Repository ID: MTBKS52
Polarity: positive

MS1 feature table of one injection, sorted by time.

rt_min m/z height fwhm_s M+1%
14.32 615.349 4.1e1 8 -
14.32 1021.370 2.6e1 4 -
14.32 839.415 1.9e1 3 -
14.32 140.994 4.0e1 15 -
14.32 433.219 3.8e1 5 -
14.32 527.199 1.6e1 5 -
14.33 100.014 1.7e1 3 -
14.34 1021.342 2.3e1 4 -
14.35 113.019 3.7e1 29 -
14.35 433.212 2.6e1 5 -
14.36 141.986 4.7e1 6 -
14.36 417.212 2.2e1 4 -
14.36 536.145 1.8e1 6 -
14.36 284.898 1.7e1 5 -
14.36 967.468 1.7e1 5 -
14.37 312.251 4.4e1 4 -
14.37 552.512 1.9e1 4 -
14.37 165.991 1.7e1 7 -
14.38 537.157 3.8e1 9 -
14.38 540.152 7.5e1 8 -
14.38 487.310 1.5e1 2 -
14.39 483.241 5.7e1 5 -
14.40 186.974 2.7e1 3 -
14.40 607.117 1.8e1 5 -
14.41 641.068 3.1e1 8 -
14.42 511.698 2.0e1 6 -
14.42 494.439 1.9e1 5 -
14.43 284.902 2.4e1 3 -
14.43 620.562 1.8e1 4 -
14.43 140.993 3.7e1 7 -
14.43 947.436 2.2e1 6 -
14.44 484.236 2.1e1 7 -
14.46 142.992 2.1e1 11 -
14.46 337.258 1.9e1 4 -
14.46 478.403 1.6e1 6 -
14.47 352.302 6.5e1 5 30
14.47 987.415 5.5e1 7 -
14.47 243.876 4.1e1 15 -
14.47 367.165 2.6e1 5 -
14.47 374.281 2.0e1 3 -
14.47 492.428 1.8e1 5 -
14.47 571.431 1.7e1 5 -
14.48 100.015 1.9e1 12 -
14.48 538.149 1.7e1 5 -
14.49 966.451 6.8e1 16 -
14.49 506.429 1.9e1 4 -
14.49 504.415 1.7e1 4 -
14.49 272.080 1.7e1 6 -
14.50 527.197 2.9e1 9 -
14.50 503.188 2.4e1 7 46
14.51 484.243 2.6e1 5 -
14.51 271.583 2.5e1 4 -
14.51 564.508 1.9e1 4 -
14.51 520.448 1.8e1 4 -
14.52 542.155 3.9e1 12 -
14.53 578.146 3.9e1 6 -
14.53 101.076 3.5e1 6 -
14.53 337.251 1.9e1 4 -
14.54 270.588 4.7e1 19 -
14.54 1024.371 2.3e1 3 -
14.54 494.425 1.8e1 4 -
14.54 624.590 1.6e1 14 -
14.54 186.975 3.3e1 8 -
14.54 1009.404 2.5e1 9 -
14.54 613.160 2.1e1 6 -
14.55 987.424 6.9e1 20 -
14.55 540.502 2.6e1 5 -
14.55 503.177 2.6e1 6 -
14.56 290.593 6.1e1 15 -
14.56 511.189 5.3e1 12 44
14.56 685.077 2.8e1 4 -
14.56 1019.366 2.1e1 5 -
14.57 140.994 3.3e1 6 -
14.57 527.189 2.7e1 9 -
14.57 687.068 2.0e1 5 -
14.57 1121.300 1.5e1 4 -
14.58 536.143 2.9e1 6 -
14.59 271.084 8.3e1 29 -
14.59 1021.357 6.2e1 6 -
14.59 782.250 1.5e1 7 -
14.60 988.434 4.1e1 11 -
14.60 512.190 3.8e1 9 -
14.60 1123.267 1.8e1 5 -
14.60 592.538 1.7e1 4 -
14.60 352.300 4.5e1 4 -
14.60 269.085 2.0e1 4 -
14.60 482.437 1.6e1 3 -
14.61 1021.372 7.0e1 7 59
14.61 271.585 2.8e1 4 -
14.61 112.516 2.8e1 7 -
14.61 502.692 2.7e1 6 -
14.61 990.424 2.0e1 4 -
14.61 480.420 1.9e1 5 -
14.62 947.456 2.6e1 4 -
14.62 528.275 1.6e1 4 -
14.63 312.244 7.0e1 11 -
14.63 968.474 4.7e1 2 -
14.63 947.432 4.3e1 8 -
14.63 140.998 3.4e1 6 -
14.63 291.594 3.4e1 10 -
14.63 594.549 2.0e1 3 -
14.63 512.693 2.0e1 4 -
14.63 616.535 1.5e1 9 -
14.64 1141.448 4.1e1 5 -
14.64 579.174 2.4e1 4 -
14.65 738.318 8.3e1 5 49
14.65 724.309 6.7e1 4 -
14.65 636.245 5.6e1 4 -
14.65 543.153 4.3e1 4 -
14.65 696.295 3.1e1 5 -
14.65 722.326 2.4e1 3 -
14.65 538.159 2.3e1 10 -
14.65 949.429 1.8e1 10 -
14.65 668.298 6.1e1 5 52
14.65 989.440 5.5e1 18 -
14.65 1101.459 4.6e1 5 76
14.65 388.118 3.8e1 4 -
14.65 182.962 3.2e1 25 -
14.65 536.139 2.1e1 4 -
14.65 606.541 2.1e1 6 -
14.65 741.164 1.7e1 3 -
14.65 389.114 1.7e1 5 -
14.66 641.062 4.4e1 5 -
14.66 1273.471 2.1e1 4 -
14.66 368.107 1.6e1 6 -
14.67 542.163 5.4e1 10 -
14.67 243.874 3.5e1 4 -
14.67 354.311 2.6e1 5 -
14.68 732.375 5.0e1 6 -
14.68 529.344 3.4e1 6 -
14.68 536.482 1.7e1 5 -
14.69 485.259 6.0e1 6 -
14.69 537.150 3.1e1 7 -
14.69 304.963 3.1e1 8 -
14.69 991.447 2.3e1 7 -
14.70 608.563 2.3e1 8 -
14.70 987.436 5.5e1 6 -
14.70 685.062 3.0e1 5 -
14.70 186.974 2.7e1 5 -
14.70 512.688 2.2e1 7 -
14.71 967.459 8.1e1 7 -
14.72 291.599 3.0e1 12 -
14.72 686.053 1.8e1 3 -
14.72 622.586 1.7e1 9 -
14.72 503.178 1.6e1 7 -
14.73 468.256 2.7e1 3 -
14.73 245.870 1.8e1 4 -
14.74 485.250 6.5e1 12 -
14.74 542.155 5.0e1 4 -
14.74 512.202 3.1e1 6 -
14.74 580.530 2.8e1 6 -
14.74 536.150 2.1e1 4 -
14.75 186.980 2.8e1 5 -
14.75 991.475 2.2e1 4 -
14.75 492.415 2.0e1 8 -
14.76 641.057 2.8e1 7 -
14.76 520.436 2.2e1 3 -
14.76 223.980 2.1e1 4 -
14.77 483.237 5.0e1 8 -
14.77 354.313 4.5e1 4 -
14.77 513.203 2.3e1 5 -
14.77 144.984 1.9e1 5 -
14.77 337.258 1.6e1 5 -
14.78 302.963 7.3e1 18 -
14.78 540.156 5.6e1 7 -
14.78 182.957 2.9e1 7 -
14.78 634.571 2.5e1 8 -
14.78 684.082 2.0e1 2 -
14.78 574.483 1.9e1 4 -
14.79 969.470 3.3e1 6 -
14.79 767.398 2.7e1 9 57
14.79 506.431 2.5e1 13 -
14.79 617.533 1.5e1 6 -
14.80 873.435 6.8e1 6 -
14.80 639.067 3.6e1 7 -
14.80 522.471 2.7e1 5 -
14.80 686.099 1.8e1 5 -
14.80 715.136 1.8e1 5 -
14.80 616.529 1.6e1 5 -
14.81 969.486 3.0e1 6 -
14.81 142.988 2.2e1 7 -
14.81 526.487 1.9e1 5 -
14.81 535.462 1.7e1 9 -
14.81 315.267 1.7e1 6 -
14.81 524.482 3.4e1 5 -
14.81 544.163 1.8e1 13 -
14.82 312.246 2.3e1 5 -
14.83 143.961 7.2e1 45 -
14.83 485.245 6.7e1 5 -
14.83 548.469 2.9e1 4 -
14.83 498.462 2.1e1 2 -
14.83 521.443 1.9e1 3 -
14.83 674.597 1.6e1 5 -
14.84 620.561 2.9e1 14 -
14.85 304.950 2.9e1 3 -
14.85 576.509 2.2e1 8 -
14.85 540.513 2.2e1 4 -
14.86 546.451 2.4e1 8 -
14.86 650.588 1.6e1 5 -
14.87 186.978 4.8e1 7 -
